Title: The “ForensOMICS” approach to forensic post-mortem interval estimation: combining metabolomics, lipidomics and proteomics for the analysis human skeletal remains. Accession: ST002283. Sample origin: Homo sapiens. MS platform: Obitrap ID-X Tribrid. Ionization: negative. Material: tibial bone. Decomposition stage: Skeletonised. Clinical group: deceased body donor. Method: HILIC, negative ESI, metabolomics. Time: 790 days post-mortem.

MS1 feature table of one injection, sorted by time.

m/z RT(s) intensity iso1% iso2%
686.427 202 4.3e4 - -
549.195 202 3.8e4 - -
773.485 202 3.6e4 - -
534.282 202 3.4e4 - -
603.308 202 3.3e4 - -
572.341 202 3.2e4 - -
411.382 202 2.6e4 - -
985.600 202 2.5e4 78 -
586.358 202 2.4e4 - -
477.341 202 2.3e4 - -
439.282 203 9.4e4 37 44
451.308 203 9.1e4 - -
438.287 203 7.1e4 - -
420.321 203 7.1e4 - -
606.321 203 6.4e4 49 -
685.169 203 6.3e4 - -
451.175 203 6.3e4 26 -
561.301 203 6.2e4 39 -
439.352 203 5.9e4 33 -
740.602 203 5.7e4 54 -
402.162 203 5.0e4 - -
688.389 203 4.9e4 57 -
525.377 203 4.7e4 35 55
757.592 203 4.0e4 56 -
462.342 203 3.7e4 - -
377.299 203 3.5e4 - -
753.156 203 3.5e4 - -
464.833 203 2.8e4 - -
589.515 203 2.7e4 - -
513.298 203 2.6e4 - -
691.186 203 2.5e4 - -
377.294 203 2.4e4 - -
691.534 203 1.3e5 44 25
730.436 203 1.2e5 54 28
381.193 203 1.2e5 21 -
584.396 203 1.1e5 33 -
468.313 203 9.4e4 35 -
592.295 203 8.7e4 28 -
729.623 203 8.1e4 73 -
479.372 203 7.0e4 33 -
397.087 203 5.7e4 - -
536.197 203 5.5e4 - -
987.615 203 4.8e4 64 -
650.367 203 4.8e4 42 -
634.343 203 4.2e4 - -
494.150 203 4.1e4 45 -
1033.621 203 3.9e4 67 -
409.289 203 3.6e4 - -
586.324 203 3.5e4 37 -
559.305 203 3.5e4 53 -
546.287 203 3.2e4 - -
660.522 203 3.1e4 - -
799.700 203 3.0e4 - -
642.105 203 2.8e4 67 -
687.573 203 2.6e4 - -
849.661 203 2.6e4 - -
582.399 203 2.6e4 - -
1050.610 203 2.6e4 91 -
640.297 203 2.5e4 - -
468.165 203 2.5e4 - -
436.308 203 2.4e4 - -
377.248 203 2.4e4 - -
403.286 204 1.2e5 24 -
411.268 204 6.4e4 25 40
683.420 204 6.1e4 68 -
772.483 204 5.8e4 - -
447.346 204 5.7e4 45 -
618.351 204 5.1e4 - -
649.370 204 4.5e4 - -
641.105 204 4.1e4 - -
845.705 204 3.9e4 83 -
859.499 204 3.7e4 47 46
625.260 204 3.5e4 45 -
467.303 204 3.4e4 - -
542.368 204 3.4e4 - -
375.256 204 3.1e4 - -
390.901 204 2.8e4 - -
644.380 204 2.8e4 57 -
703.443 204 2.7e4 - -
806.622 204 2.7e4 - -
857.499 204 2.7e4 66 -
406.305 204 2.6e4 - -
675.387 205 1.1e5 44 23
511.174 205 9.9e4 41 -
641.374 205 8.5e4 51 -
431.191 205 7.1e4 32 -
636.529 205 6.2e4 36 -
633.340 205 6.1e4 - -
527.287 205 5.5e4 41 -
600.373 205 5.3e4 51 -
415.232 205 5.2e4 - -
641.552 205 4.8e4 48 -
790.142 205 3.1e4 - -
599.327 205 3.0e4 - -
497.316 205 2.4e4 - -
681.505 205 2.4e4 - -
409.203 205 7.6e4 39 -
509.383 205 6.7e4 - -
494.358 205 6.7e4 - -
570.337 205 5.0e4 33 -
510.387 205 3.9e4 - -
583.213 205 3.9e4 - -
608.320 205 3.2e4 - -
499.354 205 3.0e4 - -
413.220 205 2.4e4 - -
427.352 206 5.5e4 27 -
574.388 206 4.2e4 47 -
469.127 206 4.2e4 41 -
557.455 206 3.8e4 - -
366.086 206 2.8e4 - -
369.084 206 5.7e4 - -
389.300 206 5.6e4 - -
471.309 206 5.5e4 39 -
358.321 206 5.4e4 26 -
789.141 206 4.4e4 - -
444.342 206 2.7e4 - -
791.140 206 2.6e4 - -
417.285 206 2.5e4 - -
593.549 206 2.4e4 - -
537.199 206 2.4e4 - -
448.848 207 3.5e4 - -
421.316 207 3.3e4 - -
697.408 207 3.1e4 - -
683.311 207 2.5e4 - -
898.612 208 5.1e4 - -
909.183 208 4.4e4 85 80
955.188 208 2.7e4 77 98
1127.010 208 2.4e4 - -
469.911 208 2.8e4 - -
593.476 209 5.2e4 - -
382.973 209 2.4e4 - -
625.150 210 2.7e4 - -
769.187 210 3.1e4 76 -
797.162 211 8.1e4 59 46
843.152 211 5.4e4 80 60
768.186 211 3.2e4 - -
403.262 211 3.6e4 - -
456.344 211 2.5e4 42 -
896.181 214 5.1e4 77 61
869.162 214 4.1e4 88 99
993.167 214 3.2e4 - -
466.243 214 7.3e4 35 -
994.168 214 3.4e4 83 -
495.219 215 1.2e5 34 -
444.222 215 8.5e4 - -
763.461 215 5.8e4 51 42
954.996 215 2.4e4 - -
1005.754 215 2.4e4 - -
437.323 215 2.4e4 - -
445.222 215 4.6e4 25 -
471.258 215 3.1e4 - -
579.488 215 2.7e4 - -
596.487 217 4.8e4 36 -
634.469 217 4.2e4 43 -
586.458 217 2.9e4 - -
584.823 218 2.9e4 - -
575.465 218 7.7e4 33 -
608.523 218 5.4e4 26 -
710.464 218 3.0e4 - -
495.440 218 2.9e4 - -
511.434 219 2.9e4 - -
431.311 219 3.9e4 31 -
1075.576 221 5.5e4 75 33
696.449 221 2.7e4 - -
582.471 221 3.7e4 46 -
879.191 222 9.4e4 76 59
1029.586 222 3.6e4 57 -
599.462 222 3.2e4 - -
1070.168 222 3.1e4 - -
1069.167 222 2.7e4 - -
792.796 222 2.6e4 - -
572.442 222 2.6e4 - -
955.188 223 5.2e4 92 73
403.304 223 2.5e4 - -
356.305 223 5.5e4 27 -
1071.165 223 2.9e4 - -
553.481 224 9.3e4 43 -
577.445 225 1.1e5 36 -
534.487 225 3.8e4 37 -
574.448 225 4.7e4 - -
413.362 226 1.2e5 30 -
602.444 226 3.4e4 58 -
402.979 226 3.1e4 - -
517.388 226 2.7e4 - -
1151.699 227 3.5e4 47 -
377.243 227 2.4e4 - -
380.294 229 9.0e4 26 -
505.331 229 3.1e4 42 -
519.407 229 2.8e4 - -
683.312 230 3.6e4 - -
423.325 231 5.2e4 29 -
559.471 232 3.3e4 37 -
409.367 232 3.2e4 - -
640.441 232 3.1e4 - -
658.288 232 2.8e4 - -
520.329 232 2.6e4 - -
644.381 232 2.5e4 - -
716.628 232 6.0e4 - -
787.664 232 3.3e4 - -
829.711 233 5.5e4 62 -
